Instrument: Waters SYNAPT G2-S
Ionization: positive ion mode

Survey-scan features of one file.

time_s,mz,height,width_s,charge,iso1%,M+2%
48,509.4544,6.9e2,16,-,-,-
48,337.1050,5.1e2,7,-,-,-
48,365.1336,4.2e2,8,-,-,-
48,733.5344,4.1e2,10,-,-,-
48,147.0311,4.1e2,11,-,-,-
50,155.0928,4.4e2,9,-,-,-
50,186.1856,3.8e2,10,-,-,-
51,169.0877,4.5e2,11,-,-,-
51,202.8944,4.3e2,8,-,-,-
51,840.6377,4.0e2,9,-,-,-
51,829.6647,3.6e2,9,-,-,-
51,669.6221,3.2e2,7,-,-,-
52,89.9398,4.3e2,17,-,-,-
52,245.1493,3.8e2,11,-,-,-
53,81.0450,4.4e2,5,-,-,-
53,193.1588,3.1e2,12,-,-,-
54,125.0914,4.4e2,9,-,-,-
